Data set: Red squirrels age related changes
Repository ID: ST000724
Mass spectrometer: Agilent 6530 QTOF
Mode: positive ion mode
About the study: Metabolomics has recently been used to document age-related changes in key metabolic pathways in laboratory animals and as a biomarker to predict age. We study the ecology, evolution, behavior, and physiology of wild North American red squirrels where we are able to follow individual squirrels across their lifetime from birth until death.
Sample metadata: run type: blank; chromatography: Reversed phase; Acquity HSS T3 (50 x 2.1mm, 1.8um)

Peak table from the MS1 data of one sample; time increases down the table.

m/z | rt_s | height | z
352.198 | 1374 | 6.1e3 | -
627.444 | 1374 | 5.8e3 | -
601.455 | 1374 | 5.4e3 | -
475.363 | 1374 | 4.7e3 | -
399.218 | 1374 | 4.5e3 | -
912.564 | 1374 | 4.2e3 | -
691.487 | 1374 | 4.1e3 | -
688.466 | 1374 | 3.9e3 | -
556.397 | 1374 | 3.5e3 | -
689.489 | 1374 | 3.3e3 | -
883.564 | 1374 | 3.3e3 | -
858.581 | 1374 | 1.8e4 | 1
959.714 | 1374 | 3.2e3 | -
199.169 | 1374 | 3.1e3 | -
225.185 | 1375 | 7.6e3 | -
514.438 | 1375 | 6.7e3 | -
981.729 | 1375 | 4.1e3 | 1
953.731 | 1375 | 4.1e3 | -
207.174 | 1375 | 3.4e3 | -
637.495 | 1375 | 1.9e4 | -
296.294 | 1375 | 4.9e3 | -
145.955 | 1376 | 1.0e4 | -
99.970 | 1376 | 9.4e3 | -
186.981 | 1376 | 8.9e3 | -
153.127 | 1376 | 4.2e3 | -
101.965 | 1376 | 3.7e3 | -
254.172 | 1376 | 3.3e3 | -
642.402 | 1376 | 8.9e3 | -
116.986 | 1376 | 3.3e3 | -
171.137 | 1377 | 5.3e3 | -
610.493 | 1377 | 4.5e3 | -
558.402 | 1377 | 2.1e4 | -
850.538 | 1377 | 1.0e4 | 1
779.547 | 1377 | 7.6e3 | 1
823.586 | 1377 | 6.6e3 | -
529.383 | 1377 | 5.9e3 | -
419.348 | 1377 | 5.0e3 | -
867.584 | 1377 | 5.0e3 | -
277.216 | 1377 | 3.5e3 | -
393.303 | 1377 | 3.5e3 | -
623.410 | 1377 | 3.1e3 | -
590.448 | 1378 | 2.1e4 | -
909.717 | 1378 | 1.9e4 | 1
852.540 | 1378 | 1.9e4 | 1
557.417 | 1378 | 1.7e4 | -
854.554 | 1378 | 1.6e4 | 1
459.345 | 1378 | 1.6e4 | 1
838.559 | 1378 | 1.6e4 | -
647.469 | 1378 | 1.5e4 | 1
435.346 | 1378 | 1.4e4 | 1
691.499 | 1378 | 1.1e4 | 1
870.569 | 1378 | 1.1e4 | 1
431.351 | 1378 | 1.0e4 | 1
837.559 | 1378 | 9.6e3 | -
868.560 | 1378 | 9.1e3 | 1
735.529 | 1378 | 8.9e3 | -
862.563 | 1378 | 8.7e3 | 1
951.731 | 1378 | 8.4e3 | 1
463.355 | 1378 | 8.1e3 | -
876.555 | 1378 | 8.1e3 | -
839.574 | 1378 | 7.9e3 | -
824.535 | 1378 | 7.7e3 | 1
538.415 | 1378 | 7.6e3 | -
625.443 | 1378 | 6.3e3 | 1
720.551 | 1378 | 6.3e3 | -
453.339 | 1378 | 6.3e3 | 1
645.452 | 1378 | 6.2e3 | -
818.580 | 1378 | 5.9e3 | -
896.563 | 1378 | 5.8e3 | -
461.359 | 1378 | 5.6e3 | -
907.742 | 1378 | 5.3e3 | 1
612.439 | 1378 | 5.3e3 | -
886.567 | 1378 | 5.2e3 | -
898.576 | 1378 | 5.0e3 | 1
969.761 | 1378 | 4.5e3 | 1
888.570 | 1378 | 4.4e3 | -
509.376 | 1378 | 4.4e3 | -
811.538 | 1378 | 4.1e3 | -
379.203 | 1378 | 4.1e3 | -
894.682 | 1378 | 4.0e3 | -
855.722 | 1378 | 4.0e3 | -
782.549 | 1378 | 3.9e3 | -
746.497 | 1378 | 3.9e3 | -
768.499 | 1378 | 3.9e3 | -
640.467 | 1378 | 3.9e3 | -
687.516 | 1378 | 3.8e3 | -
744.510 | 1378 | 3.8e3 | -
827.544 | 1378 | 3.7e3 | -
959.731 | 1378 | 3.4e3 | -
728.484 | 1378 | 3.4e3 | -
756.489 | 1378 | 3.4e3 | -
432.197 | 1378 | 3.3e3 | -
887.596 | 1378 | 3.3e3 | -
663.481 | 1378 | 3.1e3 | -
795.551 | 1378 | 3.1e3 | -
442.242 | 1378 | 3.1e3 | -
715.521 | 1378 | 3.1e3 | -
856.566 | 1378 | 2.0e4 | 1
671.573 | 1378 | 1.6e4 | -
547.420 | 1378 | 1.5e4 | 1
362.236 | 1378 | 1.4e4 | -
806.556 | 1378 | 1.4e4 | 1
880.565 | 1378 | 1.2e4 | 1
560.413 | 1378 | 1.1e4 | -
719.557 | 1378 | 1.1e4 | -
310.310 | 1378 | 1.1e4 | -
327.228 | 1378 | 1.1e4 | -
477.367 | 1378 | 9.2e3 | 1
878.555 | 1378 | 9.1e3 | 1
832.563 | 1378 | 8.5e3 | 1
607.449 | 1378 | 8.3e3 | -
520.394 | 1378 | 7.8e3 | -
251.200 | 1378 | 7.6e3 | -
332.292 | 1378 | 7.3e3 | -
383.315 | 1378 | 7.0e3 | -
549.436 | 1378 | 6.9e3 | -
267.266 | 1378 | 6.4e3 | -
568.419 | 1378 | 6.2e3 | -
892.558 | 1378 | 6.2e3 | -
609.437 | 1378 | 6.1e3 | -
802.535 | 1378 | 6.0e3 | 1
451.242 | 1378 | 6.0e3 | -
911.697 | 1378 | 5.9e3 | -
601.468 | 1378 | 5.7e3 | -
367.220 | 1378 | 5.7e3 | -
410.214 | 1378 | 5.5e3 | -
842.563 | 1378 | 5.1e3 | -
848.574 | 1378 | 5.1e3 | -
888.581 | 1378 | 5.1e3 | -
796.537 | 1378 | 4.9e3 | 1
265.252 | 1378 | 4.9e3 | -
511.369 | 1378 | 4.8e3 | -
701.538 | 1378 | 4.7e3 | -
872.743 | 1378 | 4.7e3 | -
912.574 | 1378 | 4.5e3 | -
738.465 | 1378 | 4.1e3 | -
716.475 | 1378 | 4.1e3 | -
902.727 | 1378 | 4.1e3 | -
786.551 | 1378 | 4.0e3 | 1
182.962 | 1378 | 4.0e3 | -
758.529 | 1378 | 3.9e3 | -
610.475 | 1378 | 3.8e3 | -
714.474 | 1378 | 3.6e3 | -
890.572 | 1378 | 3.5e3 | -
742.487 | 1378 | 3.4e3 | -
661.482 | 1378 | 3.4e3 | -
721.536 | 1378 | 3.4e3 | -
863.696 | 1378 | 3.3e3 | -
857.744 | 1378 | 3.3e3 | -
760.545 | 1378 | 3.2e3 | -
334.275 | 1378 | 3.2e3 | -
853.713 | 1378 | 3.1e3 | -
926.566 | 1378 | 3.1e3 | -
931.710 | 1379 | 2.1e4 | 1
927.730 | 1379 | 1.5e4 | 1
639.471 | 1379 | 9.8e3 | -
882.577 | 1379 | 9.1e3 | 1
427.342 | 1379 | 8.9e3 | -
494.386 | 1379 | 7.3e3 | -
341.182 | 1379 | 7.2e3 | -
337.185 | 1379 | 5.0e3 | -
906.717 | 1379 | 4.3e3 | -
655.450 | 1379 | 4.0e3 | -
555.401 | 1379 | 4.0e3 | -
368.210 | 1379 | 4.0e3 | -
652.425 | 1379 | 3.5e3 | -
606.450 | 1379 | 3.4e3 | -
898.759 | 1379 | 3.1e3 | -
677.463 | 1379 | 3.1e3 | -
324.235 | 1379 | 9.1e3 | -
383.310 | 1379 | 6.0e3 | -
596.467 | 1379 | 4.5e3 | -
945.730 | 1379 | 3.9e3 | 1
659.470 | 1379 | 3.6e3 | -
904.564 | 1379 | 3.2e3 | -
346.220 | 1380 | 1.1e4 | -
726.470 | 1380 | 4.2e3 | -
629.467 | 1380 | 1.5e4 | -
333.278 | 1380 | 5.4e3 | -
349.273 | 1380 | 3.2e3 | -
475.374 | 1381 | 1.0e4 | 1
315.242 | 1381 | 3.7e3 | -
768.519 | 1381 | 3.2e3 | -
295.228 | 1381 | 4.1e3 | -
584.408 | 1381 | 3.9e3 | -
463.369 | 1381 | 3.3e3 | -
512.421 | 1382 | 3.2e3 | -
469.371 | 1383 | 4.4e3 | -
182.967 | 1383 | 4.0e3 | -
409.239 | 1383 | 6.4e3 | -
567.412 | 1383 | 4.6e3 | -
874.585 | 1383 | 3.3e3 | -
309.212 | 1383 | 3.1e3 | -
790.560 | 1384 | 2.3e4 | 1
650.421 | 1384 | 6.6e3 | -
179.142 | 1384 | 3.4e3 | -
451.376 | 1384 | 1.4e4 | 1
391.357 | 1384 | 9.3e3 | 1
251.201 | 1384 | 8.6e3 | -
405.370 | 1384 | 5.9e3 | 1
492.383 | 1384 | 4.3e3 | -
445.363 | 1384 | 4.2e3 | -
794.536 | 1384 | 4.0e3 | -
584.883 | 1384 | 3.4e3 | -
562.873 | 1384 | 3.1e3 | -
634.454 | 1385 | 1.3e4 | -
269.247 | 1385 | 1.3e4 | 1
639.459 | 1385 | 9.1e3 | -
649.416 | 1385 | 8.8e3 | -
433.365 | 1385 | 7.0e3 | 1
540.365 | 1385 | 6.3e3 | -
640.513 | 1385 | 4.9e3 | -
550.399 | 1385 | 4.8e3 | -
347.226 | 1385 | 4.3e3 | -
538.417 | 1385 | 3.5e3 | -
773.555 | 1385 | 3.4e3 | -
644.413 | 1385 | 2.2e4 | -
651.417 | 1385 | 2.2e4 | 1
297.244 | 1385 | 1.4e4 | 1
315.253 | 1385 | 6.4e3 | -
505.415 | 1385 | 3.3e3 | -
810.529 | 1386 | 1.6e4 | 1
496.341 | 1386 | 1.1e4 | -
317.228 | 1386 | 7.2e3 | -
605.470 | 1386 | 6.0e3 | -
693.461 | 1386 | 5.9e3 | 1
337.272 | 1386 | 5.0e3 | -
882.598 | 1386 | 4.0e3 | -
421.366 | 1386 | 1.1e4 | -
872.757 | 1386 | 4.9e3 | 1
837.576 | 1386 | 4.7e3 | -
489.355 | 1386 | 4.6e3 | 1
793.562 | 1386 | 3.2e3 | -
929.743 | 1387 | 1.4e4 | 1
561.411 | 1387 | 7.7e3 | -
832.573 | 1387 | 5.9e3 | 1
646.295 | 1387 | 3.4e3 | -
371.320 | 1387 | 4.8e3 | -
494.367 | 1387 | 4.4e3 | -
851.621 | 1387 | 3.2e3 | -
783.573 | 1388 | 1.5e4 | 1
191.109 | 1388 | 1.1e4 | 2
311.237 | 1388 | 7.1e3 | -
522.415 | 1388 | 7.0e3 | -
844.594 | 1388 | 5.2e3 | -
863.640 | 1388 | 4.5e3 | -
866.596 | 1388 | 3.3e3 | 1
74.097 | 1388 | 1.8e4 | -
113.133 | 1388 | 1.3e4 | -
279.159 | 1388 | 1.2e4 | -
493.211 | 1388 | 1.1e4 | 1
464.374 | 1388 | 1.1e4 | -
71.086 | 1388 | 1.0e4 | -
518.236 | 1388 | 8.2e3 | -
429.243 | 1388 | 8.1e3 | 1
818.578 | 1388 | 7.1e3 | 1
843.602 | 1388 | 6.6e3 | -
57.070 | 1388 | 5.5e3 | -
475.239 | 1388 | 5.4e3 | -
256.147 | 1388 | 4.9e3 | -
261.149 | 1388 | 4.3e3 | -
386.249 | 1388 | 3.8e3 | -
864.617 | 1388 | 3.7e3 | -
760.567 | 1388 | 3.6e3 | 1
786.583 | 1388 | 3.5e3 | 1
828.551 | 1388 | 3.4e3 | -
235.633 | 1388 | 3.3e3 | -
405.373 | 1389 | 5.0e3 | 1
781.557 | 1389 | 3.6e3 | -
280.233 | 1389 | 3.2e3 | -
814.560 | 1389 | 1.8e4 | 1
547.433 | 1389 | 1.0e4 | -
499.378 | 1390 | 9.5e3 | 1
772.547 | 1390 | 7.4e3 | -
477.391 | 1390 | 6.4e3 | -
163.148 | 1390 | 4.2e3 | -
505.424 | 1390 | 3.9e3 | -
551.447 | 1390 | 3.1e3 | -
374.249 | 1390 | 3.1e3 | -
336.291 | 1390 | 2.1e4 | -
199.169 | 1390 | 1.5e4 | 1
338.239 | 1390 | 1.4e4 | 2
181.156 | 1390 | 8.5e3 | -
337.289 | 1390 | 6.1e3 | -
235.169 | 1390 | 5.1e3 | -
249.186 | 1390 | 3.6e3 | -
535.386 | 1390 | 3.2e3 | -
756.551 | 1391 | 1.8e4 | -
598.464 | 1391 | 9.1e3 | -
524.385 | 1391 | 8.7e3 | -
538.424 | 1391 | 1.8e4 | 1
475.375 | 1391 | 1.0e4 | 1
463.373 | 1391 | 4.8e3 | -
401.342 | 1392 | 4.7e3 | -
778.541 | 1392 | 3.6e3 | 1
580.491 | 1392 | 3.5e3 | -
299.258 | 1392 | 2.1e4 | 1
653.428 | 1392 | 1.9e4 | 1
635.459 | 1392 | 1.8e4 | 1
317.248 | 1392 | 1.8e4 | -
646.429 | 1392 | 1.8e4 | 1
503.408 | 1392 | 7.1e3 | 1
318.243 | 1392 | 7.0e3 | -
622.498 | 1392 | 6.2e3 | -
485.366 | 1392 | 4.5e3 | -
313.277 | 1392 | 3.7e3 | -
314.238 | 1393 | 2.1e4 | 2
187.623 | 1393 | 1.3e4 | 2
523.430 | 1393 | 1.1e4 | -
245.227 | 1393 | 7.6e3 | -
340.214 | 1393 | 5.5e3 | -
225.186 | 1393 | 4.1e3 | -
525.394 | 1393 | 1.4e4 | 1
835.588 | 1393 | 3.5e3 | -
614.445 | 1394 | 5.2e3 | -
668.416 | 1394 | 3.3e3 | -
868.572 | 1394 | 3.1e3 | -
364.253 | 1394 | 2.2e4 | 1
575.469 | 1394 | 2.1e4 | 1
840.575 | 1394 | 2.0e4 | 1
812.543 | 1394 | 1.8e4 | 1
641.475 | 1394 | 1.6e4 | 1
587.430 | 1394 | 7.9e3 | 1
557.454 | 1394 | 7.6e3 | 1
633.449 | 1394 | 7.5e3 | 1
862.564 | 1394 | 6.2e3 | 1
864.574 | 1394 | 5.6e3 | 1
501.390 | 1394 | 5.5e3 | 1
467.207 | 1394 | 5.5e3 | -
444.257 | 1394 | 5.4e3 | -
592.470 | 1394 | 5.4e3 | -
938.748 | 1394 | 5.1e3 | 1
629.470 | 1394 | 4.0e3 | -
808.562 | 1394 | 3.5e3 | -
971.766 | 1394 | 3.4e3 | -
908.750 | 1394 | 3.1e3 | -
407.255 | 1395 | 1.8e4 | 1
435.382 | 1395 | 1.7e4 | 1
382.227 | 1395 | 1.7e4 | 1
601.489 | 1395 | 1.5e4 | 1
607.497 | 1395 | 1.2e4 | 1
571.435 | 1395 | 1.2e4 | -
564.441 | 1395 | 1.1e4 | 1
586.423 | 1395 | 1.0e4 | -
182.631 | 1395 | 6.8e3 | -
421.253 | 1395 | 6.4e3 | -
380.227 | 1395 | 5.5e3 | -
852.552 | 1395 | 4.7e3 | 1
369.231 | 1395 | 4.6e3 | -
439.276 | 1395 | 4.0e3 | -
687.552 | 1395 | 3.8e3 | -
673.569 | 1395 | 3.1e3 | -
567.417 | 1395 | 3.1e3 | -
603.510 | 1395 | 5.0e3 | -
421.329 | 1396 | 1.0e4 | 1
549.448 | 1396 | 4.5e3 | 1
882.720 | 1396 | 4.2e3 | -
447.377 | 1396 | 3.5e3 | -
406.758 | 1396 | 2.0e4 | 1
572.438 | 1396 | 4.3e3 | -
345.279 | 1397 | 1.9e4 | -
478.337 | 1397 | 3.0e3 | -
804.559 | 1397 | 7.9e3 | -
182.968 | 1397 | 4.9e3 | -
613.268 | 1398 | 2.2e4 | 1
605.240 | 1398 | 1.9e4 | 1
667.276 | 1398 | 1.6e4 | 1
299.140 | 1398 | 1.3e4 | 1
581.242 | 1398 | 8.5e3 | 1
867.377 | 1398 | 8.2e3 | 1
346.306 | 1398 | 6.0e3 | -
321.122 | 1398 | 4.3e3 | -
631.277 | 1398 | 4.0e3 | 1
285.124 | 1398 | 4.0e3 | -
494.231 | 1398 | 3.6e3 | -
324.326 | 1399 | 1.4e4 | 1
641.213 | 1399 | 8.9e3 | 1
669.495 | 1399 | 8.9e3 | 1
430.759 | 1399 | 7.4e3 | 2
878.544 | 1399 | 3.8e3 | -
315.134 | 1399 | 3.6e3 | -
349.241 | 1399 | 3.6e3 | -
659.271 | 1399 | 3.3e3 | -
707.332 | 1399 | 3.1e3 | -
645.496 | 1399 | 5.5e3 | -
343.237 | 1399 | 4.0e3 | -
780.554 | 1400 | 1.6e4 | 1
418.758 | 1400 | 9.8e3 | 2
880.559 | 1400 | 3.4e3 | -
401.344 | 1400 | 3.6e3 | -
539.407 | 1400 | 3.2e3 | -
435.380 | 1400 | 3.2e3 | -
818.583 | 1401 | 1.2e4 | 1
872.768 | 1401 | 6.1e3 | 1
367.262 | 1401 | 2.2e4 | 1
590.454 | 1401 | 1.1e4 | -
345.279 | 1401 | 9.7e3 | -
898.769 | 1401 | 4.1e3 | -
906.751 | 1401 | 4.0e3 | -
362.308 | 1401 | 3.7e3 | -
